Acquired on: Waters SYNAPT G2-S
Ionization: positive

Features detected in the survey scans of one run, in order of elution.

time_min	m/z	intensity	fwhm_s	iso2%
6.80	184.074	1.0e3	33	-
6.80	595.317	9.2e2	17	-
6.80	117.058	8.4e2	17	-
6.80	142.087	6.6e2	20	-
6.80	348.326	6.4e2	25	-
6.80	734.573	6.3e2	57	-
6.80	327.197	6.2e2	45	-
6.80	833.582	6.1e2	29	-
6.80	522.355	5.2e2	37	-
6.80	659.287	4.3e2	25	-
6.80	204.114	4.1e2	32	-
6.86	834.596	1.8e3	24	-
6.86	254.133	1.6e3	17	-
6.86	816.705	1.5e3	25	-
6.86	780.550	1.5e3	37	-
6.86	520.338	1.4e3	17	-
6.86	568.340	1.2e3	25	-
6.86	132.139	1.2e3	20	-
6.86	252.171	9.6e2	44	-
6.86	846.746	9.6e2	32	-
6.86	577.518	9.2e2	42	-
6.86	524.370	9.1e2	33	-
6.86	356.071	8.5e2	40	-
6.86	544.336	7.9e2	29	-
6.86	298.122	7.3e2	20	-
6.86	798.535	7.2e2	73	-
6.86	744.551	6.3e2	45	-
6.86	603.533	6.2e2	64	-
6.86	814.684	5.7e2	57	-
6.86	844.522	5.5e2	29	-
6.86	732.549	5.1e2	33	-
6.86	820.523	4.9e2	29	-
6.86	804.548	4.8e2	29	-
6.86	283.049	4.7e2	20	-
6.86	801.675	4.5e2	48	-
6.86	789.616	4.1e2	37	-
6.86	790.543	3.7e2	32	-
6.86	163.077	3.6e2	24	-
6.86	363.308	3.1e2	45	-
6.92	125.017	1.7e3	15	-
6.92	112.896	1.7e3	15	-
6.92	237.080	1.6e3	12	-
6.92	416.259	1.5e3	28	-
6.92	285.165	1.4e3	17	-
6.92	143.118	1.3e3	15	-
6.92	114.894	1.1e3	20	-
6.92	168.066	9.7e2	28	-
6.92	734.562	6.7e2	77	-
6.92	415.254	4.5e2	32	-
6.92	266.999	4.0e2	45	-
7.00	186.077	1.7e3	13	-
7.00	116.108	1.6e3	29	-
7.00	595.345	1.0e3	21	-
7.00	486.506	6.0e2	45	-
7.05	593.331	1.9e3	25	-
7.05	371.224	4.6e2	35	-
7.19	333.132	1.3e3	12	-
7.19	118.332	8.3e2	32	-
7.19	118.289	5.4e2	23	-
7.27	200.077	1.8e3	15	-
7.27	136.015	1.8e3	20	-
7.27	242.100	1.5e3	12	-
7.27	118.102	1.3e3	16	-
7.27	110.035	1.0e3	20	-
7.27	251.008	8.2e2	20	-
7.27	159.065	8.1e2	20	-
7.27	118.253	7.6e2	28	-
7.27	118.162	6.7e2	25	-
7.27	114.051	5.2e2	15	-
7.27	118.235	4.9e2	20	-
7.27	118.315	4.8e2	36	-
7.27	118.274	4.8e2	20	-
7.27	118.357	4.7e2	15	-
7.27	537.164	4.7e2	48	-
7.27	118.151	4.2e2	28	-
7.27	280.100	1.9e2	25	-
7.33	118.343	8.3e2	28	-
7.33	118.294	7.5e2	28	-
7.33	118.327	6.4e2	28	-
7.33	200.127	4.9e2	23	-
7.33	235.031	4.3e2	20	-
7.39	355.262	1.2e3	20	-
7.39	118.310	8.2e2	36	-
7.39	118.191	6.4e2	28	-
7.39	118.302	6.4e2	32	-
7.39	307.201	5.3e2	36	-
7.39	375.357	3.9e2	36	-
7.39	118.249	3.4e2	32	-
7.46	124.025	1.8e3	93	-
7.46	176.876	1.5e3	20	-
7.46	160.902	1.2e3	16	-
7.46	277.104	7.0e2	40	-
7.46	150.059	6.6e2	20	-
7.46	104.053	6.0e2	25	-
7.46	335.166	5.3e2	16	-
7.46	803.234	5.1e2	28	-
7.46	347.324	4.8e2	28	-
7.46	118.157	4.4e2	28	-
7.46	369.384	3.6e2	45	-
7.46	453.210	3.5e2	60	-
